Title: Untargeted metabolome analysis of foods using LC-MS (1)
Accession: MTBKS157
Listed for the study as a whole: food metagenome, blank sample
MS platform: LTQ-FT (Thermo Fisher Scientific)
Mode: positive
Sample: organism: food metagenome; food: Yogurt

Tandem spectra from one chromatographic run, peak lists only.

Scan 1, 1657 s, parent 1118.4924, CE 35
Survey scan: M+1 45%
451.0753	11
580.2009	18
588.3849	6
597.5533	6
598.1744	21
695.4489	8
713.2211	6
716.4754	6
806.7742	5
824.2396	12
841.8826	29
842.6161	10
859.4227	12
862.3892	8
937.2949	10
938.3784	9
954.4346	24
955.4657	37
972.5465	54
1083.2343	6
1100.5247	100
1101.4149	12

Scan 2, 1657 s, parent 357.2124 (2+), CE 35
199.0646	20
200.1786	10
226.9890	37
228.0297	23
349.0596	5
487.3230	61
488.3431	100
489.3559	16
600.4783	4
601.3795	13
602.4602	3

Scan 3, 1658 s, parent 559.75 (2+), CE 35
260.2854	7
486.6099	14
504.3271	14
542.0683	13
550.9639	6
615.4263	29
730.3376	7
734.4091	10
859.4123	26
954.4006	20
955.5007	11
972.4505	100
973.4773	6

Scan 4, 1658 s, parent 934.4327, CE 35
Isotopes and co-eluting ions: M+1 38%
581.4117	14
582.3380	13
599.2999	25
600.3467	16
652.3134	34
653.2825	48
654.3325	17
670.2883	56
671.4039	31
688.3077	20
689.2903	11
746.4506	58
747.4951	60
751.3849	100
752.4411	100
753.4104	15
769.3069	95
770.3378	92
787.3770	67
788.3814	65
916.5065	22
917.4473	14

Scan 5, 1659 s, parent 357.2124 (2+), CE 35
199.0414	19
200.0928	8
227.0142	39
228.0375	18
487.3372	67
488.3428	100
489.3292	15
600.3394	5
601.4040	13
602.3669	4

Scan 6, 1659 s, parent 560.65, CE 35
260.1410	14
341.2904	3
385.2736	4
389.2570	6
459.9647	7
486.1110	6
486.7509	13
487.4019	6
493.6705	8
499.4648	100
500.3487	4
504.1866	29
505.2346	6
540.2840	4
542.2530	24
543.3028	7
550.8246	11
551.4506	6

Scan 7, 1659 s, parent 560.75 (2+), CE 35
486.4910	8
487.2659	9
493.3658	9
499.6349	100
504.2579	18
540.3752	7
542.3880	14
551.1690	15
615.2803	27
616.3433	7
640.7622	12
730.3839	10
732.6800	30
740.1482	7
748.6821	55
859.3913	13
860.3192	17
954.3920	7
955.5012	17
972.4443	71
973.4611	66
974.4999	15

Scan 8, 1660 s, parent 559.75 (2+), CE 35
260.2033	5
486.5773	12
504.2944	17
542.0333	9
550.9083	8
597.3936	4
615.3597	24
633.2305	5
730.4138	14
734.3774	5
841.5291	6
859.4495	26
954.5182	22
955.4092	7
972.4407	100
973.3598	5

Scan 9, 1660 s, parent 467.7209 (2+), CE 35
147.9927	8
247.1106	4
318.1976	18
394.2564	6
447.2833	7
449.7569	26
458.7242	10
488.3332	4
548.2935	6
581.2932	4
599.3234	14
617.3480	54
670.2226	4
688.3599	14
746.4395	8
751.4301	10
769.3817	32
787.4650	100

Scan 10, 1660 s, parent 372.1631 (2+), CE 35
217.0634	12
245.0775	31
354.4077	18
363.2630	100
398.2827	3
499.2915	76
500.2783	5
596.4222	7

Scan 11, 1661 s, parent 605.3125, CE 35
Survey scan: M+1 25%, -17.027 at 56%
199.2183	3
298.1436	4
300.3580	4
324.2491	5
352.9996	4
387.2770	13
417.1955	12
435.2343	15
442.4166	5
452.1475	19
453.0328	7
470.1497	100
488.1953	87
551.4070	4
559.1064	3
569.3608	91
584.1569	3
586.6668	11
587.3425	74
592.7566	4
595.5223	5

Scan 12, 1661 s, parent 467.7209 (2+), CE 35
147.9806	12
247.1477	9
318.1292	24
387.2482	3
447.2174	6
449.9095	21
450.6248	3
458.7138	27
488.3810	9
548.2280	6
558.7761	3
599.3413	15
617.2845	66
618.3395	6
688.3498	11
746.3830	15
751.5683	8
752.4999	4
769.3034	21
770.3074	10
787.3826	100
788.4404	28

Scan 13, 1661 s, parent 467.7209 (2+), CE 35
147.9238	9
247.0648	4
318.1455	16
387.2855	5
394.0973	5
447.2596	9
449.8755	19
458.8792	9
488.2928	14
548.2343	9
599.3068	11
617.3055	56
670.4135	8
688.4067	12
746.4655	9
751.4117	14
769.3596	26
787.4216	100

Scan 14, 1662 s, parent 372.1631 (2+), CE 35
217.0867	13
245.0021	32
346.1060	3
354.3397	12
363.2370	100
398.3247	3
499.3525	73
500.4278	6
596.3484	6

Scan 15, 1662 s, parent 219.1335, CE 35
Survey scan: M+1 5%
132.0327	34
173.0490	76
201.0307	100

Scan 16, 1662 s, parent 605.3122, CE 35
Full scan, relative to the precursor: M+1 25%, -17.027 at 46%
202.9499	3
242.0388	5
295.8765	3
300.1774	7
306.0295	5
387.1680	9
417.1308	4
435.1321	13
442.2928	7
452.1304	12
460.4160	3
470.1237	100
488.2601	80
499.5541	4
507.1671	4
537.6660	6
569.3002	66
587.3286	52

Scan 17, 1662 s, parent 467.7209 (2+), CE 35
148.0712	10
318.2073	22
387.0532	5
447.3107	7
449.9211	19
458.8289	20
488.3166	5
548.3340	4
599.2750	11
617.3018	54
618.4122	9
670.4882	3
688.4035	13
746.3430	11
751.4969	9
769.2897	29
770.4645	6
787.3698	100
788.4350	21

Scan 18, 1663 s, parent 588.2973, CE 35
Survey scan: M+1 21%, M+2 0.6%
285.1072	5
366.1779	5
374.2718	3
384.1326	53
402.0799	100

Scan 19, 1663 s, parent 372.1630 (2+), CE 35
217.1471	12
245.0181	38
345.1729	5
354.4112	22
363.2616	100
499.2890	87
500.3078	6
596.2850	8

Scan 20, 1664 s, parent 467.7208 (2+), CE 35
148.0090	9
247.2160	5
318.1954	24
387.1796	3
394.1862	5
447.4375	6
449.7779	30
451.0903	3
456.0500	3
458.7325	7
488.3095	6
548.3373	4
581.4272	3
599.4511	12
617.3533	72
670.3368	7
688.2104	12
746.4769	9
751.4823	13
769.4191	38
787.3716	100

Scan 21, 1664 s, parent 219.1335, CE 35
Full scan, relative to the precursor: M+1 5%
131.9843	43
173.0594	80
201.1142	100

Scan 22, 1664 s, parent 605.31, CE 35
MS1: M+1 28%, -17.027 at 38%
300.1019	5
341.2766	3
387.1075	7
417.2653	3
424.9295	4
435.2460	10
442.1766	4
452.1915	14
453.1508	6
460.2718	4
470.1832	100
488.2147	70
551.2951	4
555.9261	3
569.3749	51
583.9678	9
584.6182	3
587.3475	33

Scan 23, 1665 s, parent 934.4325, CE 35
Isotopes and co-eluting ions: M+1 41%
548.2636	3
563.3856	3
564.0567	4
581.2746	13
582.1765	4
599.2973	23
617.3688	6
634.3045	5
652.3737	36
653.3702	16
670.3320	46
688.3725	10
723.5606	3
733.3622	6
746.4841	59
751.4254	100
752.4646	17
769.2800	88
787.4209	66
898.2751	6
916.3647	12

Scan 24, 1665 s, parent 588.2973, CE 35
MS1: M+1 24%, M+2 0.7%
285.1250	6
358.0590	3
366.2305	5
384.1157	54
402.0778	100

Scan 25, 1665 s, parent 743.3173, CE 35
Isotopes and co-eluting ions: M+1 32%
239.2282	3
398.4162	5
437.2134	7
455.3931	4
483.2920	30
499.3958	13
568.3972	15
577.7806	4
578.4690	7
596.3790	100
610.4197	4
628.5115	10
681.5646	4
707.4008	5
725.4329	15
726.4299	11

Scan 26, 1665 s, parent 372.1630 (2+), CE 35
217.0345	11
245.0169	34
246.1526	3
345.4249	5
354.4299	17
363.3256	100
499.3081	67
500.4137	14
596.3508	6

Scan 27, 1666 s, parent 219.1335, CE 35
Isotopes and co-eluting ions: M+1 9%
132.0049	44
173.0842	68
201.0415	100

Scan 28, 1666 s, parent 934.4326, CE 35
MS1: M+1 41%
563.2574	5
581.3034	14
582.1867	4
599.3101	18
617.2788	7
634.3253	6
652.3356	37
653.2401	15
670.3044	42
688.4301	13
733.4283	9
746.3745	58
751.3759	100
752.5036	16
759.3729	4
768.8410	7
769.4474	87
787.4346	57
898.3423	4
916.4907	26

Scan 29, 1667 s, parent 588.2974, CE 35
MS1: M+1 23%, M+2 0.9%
285.1606	4
366.2485	4
374.1993	4
384.1133	47
402.1097	100

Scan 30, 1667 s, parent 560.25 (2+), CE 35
260.2426	4
411.3543	4
486.6534	16
499.5129	23
504.2831	11
505.3121	4
541.8915	5
542.5991	10
597.5384	4
615.2277	25
616.3736	4
640.5859	5
730.3911	7
732.5579	6
734.3159	8
748.6315	19
859.4333	24
860.3715	6
954.3997	12
955.4000	12
972.4464	100
973.4512	30

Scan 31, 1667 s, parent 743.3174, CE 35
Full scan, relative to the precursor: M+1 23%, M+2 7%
352.2615	3
398.2603	8
437.3449	4
455.2608	3
465.1777	6
483.2157	27
499.3320	12
568.4189	23
578.3364	5
596.3274	100
628.4029	6
725.3734	14
726.5092	11

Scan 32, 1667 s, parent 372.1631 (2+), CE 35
217.1114	10
245.0865	34
354.4557	15
363.3575	100
499.3555	60
500.3678	14
596.3237	6

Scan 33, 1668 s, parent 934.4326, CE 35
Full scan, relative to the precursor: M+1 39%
563.2766	4
581.3101	9
599.2917	21
617.4026	7
634.3740	4
652.3532	35
653.2194	21
670.2805	47
688.4311	12
742.4154	3
746.3767	60
751.3723	100
752.3536	14
759.3803	8
769.3375	75
787.4652	59
898.4238	6
916.4200	15

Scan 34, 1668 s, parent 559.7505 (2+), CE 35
260.1918	8
486.5285	9
493.5523	4
499.3905	34
504.2029	17
542.3839	15
550.7979	9
615.2900	26
616.2928	6
640.5371	6
730.3153	7
732.5392	7
734.4277	7
748.5021	20
842.4861	4
859.4070	29
860.3318	7
954.4474	18
955.3911	13
956.3442	4
972.4499	100
973.4299	41

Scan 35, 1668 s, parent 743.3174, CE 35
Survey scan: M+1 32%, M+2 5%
398.2654	6
437.3052	5
455.1689	4
465.3038	10
483.2304	24
499.2261	12
568.4022	16
578.4278	3
596.4214	100
610.4073	4
628.3445	6
725.4297	12
726.3837	12

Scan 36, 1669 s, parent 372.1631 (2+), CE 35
217.0729	11
244.9801	38
246.1121	3
354.4507	18
363.2957	100
499.3214	65
500.3552	15
596.3230	8

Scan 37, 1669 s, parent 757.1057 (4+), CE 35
698.2885	5
703.0375	28
707.5353	75
887.8293	5
921.7703	4
923.9265	6
931.0293	8
936.6867	22
937.4233	20
942.4268	13
943.1489	100
1188.6295	6
1923.2662	4
1960.7291	5
1961.9983	6
1974.0863	9
1975.4534	13
1979.3381	6
1990.0349	5
1994.0966	29
1995.1776	5
1998.5782	4

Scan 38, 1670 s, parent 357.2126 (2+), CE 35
199.0685	16
227.0274	32
487.3047	100
488.3503	12
600.3724	10

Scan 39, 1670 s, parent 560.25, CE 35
220.1826	8
260.0972	17
333.3647	8
341.3436	7
385.2556	21
389.2234	13
411.1599	14
428.2185	9
469.1702	7
470.1730	5
486.5540	50
487.3702	18
493.4858	14
499.4162	100
504.1757	62
505.3108	7
511.6801	4
525.3011	8
541.7269	20
542.4331	100
543.3867	5
550.9740	33

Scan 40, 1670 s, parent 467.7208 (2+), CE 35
148.0028	10
247.0830	3
318.1785	19
387.2495	4
394.0802	5
447.3300	10
449.9522	23
458.7552	21
488.2321	5
548.2787	6
599.3298	12
617.3002	60
618.3438	8
670.2756	5
688.4224	10
746.4205	9
751.4340	7
769.3624	27
770.3253	6
787.3718	100
788.5615	16

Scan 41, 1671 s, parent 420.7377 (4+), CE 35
156.9356	4
185.0151	5
370.4384	17
478.8357	5
493.4891	100
499.5180	63
527.1670	6
640.7617	7

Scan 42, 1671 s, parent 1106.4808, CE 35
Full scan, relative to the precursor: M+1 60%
410.9921	5
447.3073	30
548.3470	16
598.9235	6
606.4064	8
624.4050	39
642.3748	29
660.2965	61
668.4098	7
815.3855	9
822.4574	7
833.4265	100
840.4882	5
858.4851	8
905.6244	8
923.3927	39
941.4901	24
959.4906	44
962.5359	10
1052.4744	9
1070.4617	61
1088.4131	25

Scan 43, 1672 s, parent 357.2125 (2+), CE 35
199.0654	15
227.0016	31
348.5083	4
487.3147	100
488.4101	11
600.5659	9

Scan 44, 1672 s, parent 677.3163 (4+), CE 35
623.1573	20
627.6982	18
817.5883	5
824.7006	4
830.4218	94
836.4677	100
1920.4211	3
1938.5846	9
1957.8538	6
1961.5455	7
1965.4847	4
1967.9519	6
1973.0792	5
1978.1921	8
1982.9861	6
1984.2692	16
1988.7390	6
1990.1346	9
1992.9485	3
1996.0066	5
1996.7128	4
1998.1066	4

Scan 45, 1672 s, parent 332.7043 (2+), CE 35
165.9920	4
315.8102	4
324.3642	100
423.2523	3
499.3803	6
500.3764	3
517.4356	4
536.3493	12

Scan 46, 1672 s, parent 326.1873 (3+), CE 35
155.1445	4
203.0467	10
231.0882	7
373.9275	100
439.3473	67
439.9793	23

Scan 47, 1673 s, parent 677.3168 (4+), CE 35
623.1251	19
623.7855	3
627.8580	23
817.2896	7
830.5263	100
831.3013	15
836.3349	93
836.9607	56
1917.7335	3
1932.4122	5
1933.9952	6
1943.4104	6
1956.4408	3
1966.9066	6
1983.7030	4
1984.7063	7
1989.6669	8
1993.7443	28
1998.4963	83

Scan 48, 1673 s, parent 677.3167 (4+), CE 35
623.1307	16
627.7084	13
817.2403	3
830.4407	69
836.4618	100
1918.2284	3
1960.2053	3
1962.6039	6
1980.2332	5

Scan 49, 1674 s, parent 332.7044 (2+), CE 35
129.0096	3
166.0334	4
315.8695	4
324.3467	100
499.4134	6
500.4461	5
517.4669	6
536.3201	11

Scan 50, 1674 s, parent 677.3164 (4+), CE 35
623.2966	12
627.7143	10
830.3583	47
830.9929	18
836.5908	100
1965.3805	3
1981.5509	9
1989.9950	3
1998.4705	22

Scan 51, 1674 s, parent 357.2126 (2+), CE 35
199.0921	16
227.0571	29
487.3398	100
488.4244	12
600.3318	9

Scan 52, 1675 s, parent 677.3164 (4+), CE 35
623.0768	14
627.6448	13
817.3539	5
830.3670	61
836.3098	100
1928.4203	3
1954.2684	5
1987.6500	3
1989.0237	11
1993.1517	9

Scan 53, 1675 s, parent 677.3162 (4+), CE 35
623.1909	12
627.6729	13
786.9342	3
830.5010	76
836.4708	100
1974.1589	4
1976.3619	10
1983.0194	3
1985.3636	3
1997.3585	8

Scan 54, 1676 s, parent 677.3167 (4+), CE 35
623.1927	15
627.6300	14
817.3856	4
830.5139	79
836.5641	100
1979.2874	6
1997.7579	6

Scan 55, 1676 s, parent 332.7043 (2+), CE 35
119.9947	3
128.9712	3
315.8705	3
324.3615	100
499.4326	5
500.4384	4
517.4015	5
536.3807	12

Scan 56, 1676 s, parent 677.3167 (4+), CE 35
623.0114	13
627.5076	15
786.5178	3
817.3229	3
830.3325	66
836.3420	100
1946.4818	3
1954.6995	4
1975.2931	5
1992.0905	15
1994.5582	11

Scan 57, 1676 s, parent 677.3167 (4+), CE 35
623.2733	13
627.7735	13
830.5895	68
836.6264	100
1876.1193	4
1938.3342	11
1954.5018	3
1960.0867	4
1963.2719	7
1978.0387	3
1989.8435	3

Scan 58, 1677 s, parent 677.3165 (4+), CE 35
622.9966	11
627.5471	17
830.3389	69
836.3599	100
1862.4081	6
1960.0485	3
1974.8445	6
1980.5481	4
1987.1116	6
1992.5365	37
1999.2897	3

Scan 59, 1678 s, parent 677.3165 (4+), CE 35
623.2275	15
627.6503	10
628.3129	3
817.3901	3
830.3572	45
831.0733	26
836.6747	100
1982.6830	9
1985.0784	4

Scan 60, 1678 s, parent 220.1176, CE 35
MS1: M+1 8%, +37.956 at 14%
89.9841	19
115.9497	4
174.1405	3
183.9810	26
202.0520	100

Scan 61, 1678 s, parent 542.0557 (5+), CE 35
200.9764	4
529.4263	3
614.1724	4
623.1586	73
624.4102	4
627.7018	100
635.9120	7
746.7745	3
774.6539	5
780.7329	9
786.9387	11
1936.1161	5
1938.4191	6
1949.4236	4
1976.8207	5
1977.4845	4
1979.5759	4
1984.0979	5
1996.3318	3

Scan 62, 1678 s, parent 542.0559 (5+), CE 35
201.0396	4
614.2071	6
618.6768	8
623.2630	66
627.6845	100
631.3738	5
635.8220	4
747.0786	3
774.8832	6
780.5870	6
781.3987	3
787.2737	4
1952.5563	4
1977.5056	8
1993.6874	5

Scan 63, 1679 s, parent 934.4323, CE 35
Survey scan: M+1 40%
581.3112	13
582.3525	16
599.3226	14
600.4105	18
652.3625	26
653.3636	52
654.3392	15
670.1979	36
671.4587	36
688.2763	7
689.4093	12
746.4984	41
747.4785	49
751.4213	67
752.3560	100
753.3615	20
769.3891	63
770.3953	85
787.3713	37
788.4888	57
916.4139	7
917.4683	15
